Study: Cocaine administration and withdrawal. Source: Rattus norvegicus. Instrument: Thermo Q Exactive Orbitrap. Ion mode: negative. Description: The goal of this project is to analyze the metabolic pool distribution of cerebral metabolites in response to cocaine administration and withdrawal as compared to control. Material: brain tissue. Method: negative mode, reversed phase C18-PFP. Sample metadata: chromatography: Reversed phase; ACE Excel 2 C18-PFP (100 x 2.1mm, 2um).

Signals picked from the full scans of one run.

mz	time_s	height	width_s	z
836.7	319	3.2e4	2	-
483.2	319	2.8e4	2	-
469.0	319	2.5e4	2	-
903.5	319	2.5e4	5	-
677.3	319	2.4e4	5	-
848.6	319	1.5e4	5	-
944.1	319	1.2e4	4	-
347.5	320	3.7e4	3	-
862.3	320	3.5e4	4	-
608.8	320	3.4e4	4	-
805.9	320	2.7e4	5	-
479.7	320	2.7e4	4	-
427.4	320	1.7e4	2	-
751.5	320	1.6e4	4	-
375.3	320	1.5e4	5	-
945.8	320	1.4e4	2	-
937.3	320	1.4e4	5	-
712.7	320	1.1e4	7	-
600.0	320	3.0e4	4	-
404.6	320	2.6e4	3	-
307.3	320	2.5e4	2	-
441.4	320	2.5e4	3	-
417.2	320	2.4e4	3	-
922.5	320	2.2e4	5	-
697.3	320	2.1e4	3	-
129.0	320	2.0e4	6	-
480.6	320	1.9e4	2	-
561.6	320	1.8e4	3	-
679.4	320	1.8e4	2	-
566.5	321	3.8e4	3	-
392.8	321	3.2e4	3	-
774.6	321	2.5e4	3	-
513.5	321	2.3e4	3	-
951.0	321	2.1e4	3	-
549.3	321	2.1e4	1	-
113.0	321	2.0e4	3	-
169.2	321	1.5e4	8	-
138.1	321	8.4e3	4	-
943.2	321	3.8e4	3	-
157.2	321	3.7e4	3	-
891.1	321	3.7e4	2	-
692.9	321	3.2e4	2	-
889.4	321	3.0e4	2	-
367.4	321	2.6e4	5	-
589.2	321	2.1e4	4	-
940.5	321	2.1e4	6	-
790.6	321	1.7e4	5	-
440.5	321	1.6e4	5	-
647.6	321	1.5e4	5	-
588.3	321	1.5e4	3	-
687.3	321	1.3e4	6	-
731.7	321	1.3e4	2	-
342.4	321	7.2e3	5	-
351.1	321	3.6e4	2	-
286.9	321	3.6e4	3	-
641.2	321	3.5e4	5	-
586.1	321	3.5e4	1	-
285.3	321	2.8e4	3	-
811.7	321	1.3e4	2	-
271.4	322	3.8e4	2	-
701.4	322	3.4e4	2	1
939.9	322	2.6e4	4	-
674.8	322	1.7e4	3	-
366.5	322	2.8e4	4	-
809.6	322	1.5e4	2	-
888.5	322	3.7e4	2	-
371.5	322	3.7e4	2	-
927.8	322	3.4e4	2	-
901.4	322	2.8e4	3	-
115.0	322	2.7e4	3	-
861.7	322	2.4e4	1	-
288.0	322	2.2e4	2	-
364.3	322	2.1e4	3	-
395.3	322	1.9e4	3	-
678.7	322	1.8e4	2	-
688.1	322	1.5e4	3	-
712.2	323	3.9e4	2	1
833.7	323	3.6e4	3	-
839.5	323	3.3e4	3	-
391.7	323	3.3e4	2	-
564.6	323	3.2e4	3	-
321.4	323	2.4e4	3	-
475.4	323	2.0e4	3	-
511.3	323	1.8e4	3	-
882.3	323	1.8e4	2	-
992.5	323	1.7e4	3	-
411.3	323	1.4e4	2	-
988.2	323	1.3e4	3	-
816.3	323	3.9e4	2	-
113.0	323	3.8e4	2	-
670.2	323	3.8e4	2	-
759.9	323	3.4e4	4	-
612.2	323	3.3e4	2	-
879.9	323	3.2e4	2	-
661.8	323	3.2e4	5	-
199.2	323	3.1e4	2	-
565.4	323	2.8e4	5	-
425.1	323	2.6e4	2	-
213.4	323	2.6e4	2	-
920.3	323	2.5e4	3	-
662.3	323	2.5e4	5	-
726.5	323	2.4e4	2	-
904.4	323	2.2e4	2	-
735.7	323	1.5e4	2	-
909.7	323	1.5e4	3	-
766.4	323	1.5e4	2	-
171.2	323	1.4e4	5	-
335.2	323	1.4e4	4	-
929.5	323	1.4e4	3	-
550.5	323	1.3e4	5	-
694.5	323	1.1e4	3	-
785.2	323	1.0e4	3	-
397.8	323	8.5e3	3	-
628.5	323	8.5e3	3	-
745.3	323	6.7e3	3	-
707.3	324	3.2e4	2	1
665.6	324	2.9e4	4	-
145.1	324	2.1e4	3	-
663.6	324	1.7e4	4	-
725.6	324	1.6e4	3	-
373.4	324	1.5e4	3	-
284.4	324	2.9e4	3	-
896.1	324	2.4e4	3	-
655.4	324	2.2e4	5	-
495.3	324	1.6e4	1	-
390.3	324	1.5e4	1	-
416.1	324	1.4e4	3	-
93.1	324	1.4e4	4	-
991.3	324	1.1e4	3	-
682.9	324	3.6e4	3	-
900.7	324	2.5e4	2	-
851.8	324	2.3e4	5	-
623.5	324	2.0e4	3	-
856.5	324	2.0e4	3	-
850.0	324	1.7e4	2	-
885.4	324	1.7e4	5	-
794.4	324	1.3e4	3	-
396.9	324	1.1e4	3	-
907.6	324	1.1e4	3	-
776.4	325	1.9e4	3	-
835.6	325	1.6e4	2	-
672.3	325	2.8e4	4	-
902.1	325	2.6e4	4	-
334.5	325	2.5e4	3	-
698.4	325	2.4e4	7	-
602.3	325	1.9e4	2	-
801.0	325	1.3e4	3	-
237.2	325	9.9e3	3	-
341.4	325	3.3e4	2	-
789.4	325	2.8e4	3	-
870.5	325	2.6e4	2	-
185.1	325	2.6e4	5	-
401.2	325	2.1e4	4	-
157.1	325	2.1e4	3	-
467.8	325	1.8e4	2	-
792.2	326	3.5e4	2	1
647.5	326	3.4e4	3	-
604.3	326	3.4e4	3	-
879.3	326	3.3e4	4	-
855.5	326	3.2e4	3	-
499.3	326	3.1e4	2	-
663.0	326	3.1e4	3	-
860.4	326	3.0e4	3	-
847.9	326	2.9e4	3	-
227.2	326	2.8e4	4	-
399.0	326	2.5e4	3	-
366.6	326	2.4e4	2	-
908.9	326	1.8e4	3	-
447.7	326	3.9e4	3	-
415.0	326	3.3e4	3	-
660.5	326	3.2e4	1	-
173.0	326	2.9e4	2	-
242.4	326	2.7e4	2	-
580.2	326	2.4e4	2	-
693.2	326	2.3e4	4	-
397.4	326	2.0e4	4	-
249.3	326	1.4e4	5	-
367.6	327	3.6e4	2	-
861.8	327	3.0e4	3	-
459.5	327	2.6e4	4	-
810.8	327	1.8e4	4	1
89.1	327	2.6e4	1	-
655.0	327	1.4e4	5	-
683.1	327	3.7e4	2	-
589.2	327	3.6e4	3	-
558.3	327	2.8e4	4	-
944.9	327	2.8e4	4	-
942.2	327	2.8e4	4	-
321.3	327	2.7e4	2	-
846.6	327	1.7e4	2	-
556.3	327	1.5e4	3	-
451.6	328	3.5e4	4	-
91.1	328	3.3e4	3	-
818.4	328	3.2e4	2	-
912.0	328	2.9e4	4	-
653.4	328	2.8e4	7	-
762.6	328	2.5e4	2	-
520.4	328	2.1e4	2	-
393.0	328	1.9e4	4	-
404.8	328	1.2e4	4	-
